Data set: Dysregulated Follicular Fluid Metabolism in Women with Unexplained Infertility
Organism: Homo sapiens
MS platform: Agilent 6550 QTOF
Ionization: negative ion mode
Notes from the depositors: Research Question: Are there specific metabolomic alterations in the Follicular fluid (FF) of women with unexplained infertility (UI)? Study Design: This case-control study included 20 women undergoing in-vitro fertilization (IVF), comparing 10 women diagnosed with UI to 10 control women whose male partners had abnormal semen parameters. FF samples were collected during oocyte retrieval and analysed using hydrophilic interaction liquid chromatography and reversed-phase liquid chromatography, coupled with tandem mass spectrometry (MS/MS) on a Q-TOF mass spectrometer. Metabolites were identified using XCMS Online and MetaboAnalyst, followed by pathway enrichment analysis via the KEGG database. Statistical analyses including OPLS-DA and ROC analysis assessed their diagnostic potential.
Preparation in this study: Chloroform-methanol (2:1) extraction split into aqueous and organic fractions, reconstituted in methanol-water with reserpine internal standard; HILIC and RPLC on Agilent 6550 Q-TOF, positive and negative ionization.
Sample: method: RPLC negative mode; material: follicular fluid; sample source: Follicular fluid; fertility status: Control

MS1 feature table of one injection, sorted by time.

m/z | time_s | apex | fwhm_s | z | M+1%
162.9991 | 329 | 8.5e2 | 46 | - | -
290.9894 | 329 | 8.5e2 | 10 | - | -
386.1669 | 329 | 7.7e2 | 25 | - | -
141.8673 | 329 | 7.1e2 | 34 | - | -
465.0025 | 329 | 6.4e2 | 11 | - | -
143.8659 | 329 | 4.8e2 | 6 | - | -
525.0190 | 329 | 3.8e2 | 7 | - | -
121.0283 | 329 | 2.7e2 | 12 | - | -
225.8432 | 330 | 8.2e2 | 48 | - | -
400.9921 | 330 | 8.0e2 | 16 | - | -
406.9923 | 330 | 8.0e2 | 18 | - | -
294.9786 | 330 | 7.4e2 | 10 | - | -
505.2252 | 330 | 7.1e2 | 15 | - | -
220.8445 | 330 | 7.0e2 | 14 | - | -
234.9962 | 330 | 6.5e2 | 18 | - | -
351.1223 | 331 | 1.6e3 | 28 | 1 | 25
423.1336 | 331 | 1.2e3 | 28 | - | -
505.2337 | 331 | 9.6e2 | 19 | - | -
382.9877 | 331 | 9.1e2 | 8 | - | -
146.9849 | 331 | 6.7e2 | 40 | - | -
557.0195 | 331 | 4.3e2 | 13 | - | -
132.8808 | 333 | 2.2e3 | 31 | - | -
440.9920 | 333 | 9.5e2 | 23 | - | -
230.9879 | 333 | 9.3e2 | 15 | - | -
390.9885 | 333 | 9.3e2 | 13 | - | -
179.8401 | 333 | 9.1e2 | 18 | - | -
290.9807 | 333 | 8.4e2 | 17 | - | -
190.8876 | 333 | 8.2e2 | 15 | - | -
231.0046 | 333 | 8.1e2 | 13 | - | -
252.9902 | 333 | 6.7e2 | 18 | - | -
310.8352 | 333 | 6.5e2 | 24 | - | -
438.9985 | 333 | 6.0e2 | 12 | - | -
188.9932 | 333 | 4.5e2 | 14 | - | -
207.0037 | 333 | 4.0e2 | 15 | - | -
285.1226 | 333 | 3.3e2 | 14 | - | -
340.9865 | 335 | 9.2e2 | 14 | - | -
398.9892 | 335 | 8.5e2 | 15 | - | -
158.8912 | 335 | 7.1e2 | 35 | - | -
475.0026 | 335 | 6.4e2 | 18 | - | -
250.9949 | 335 | 5.8e2 | 8 | - | -
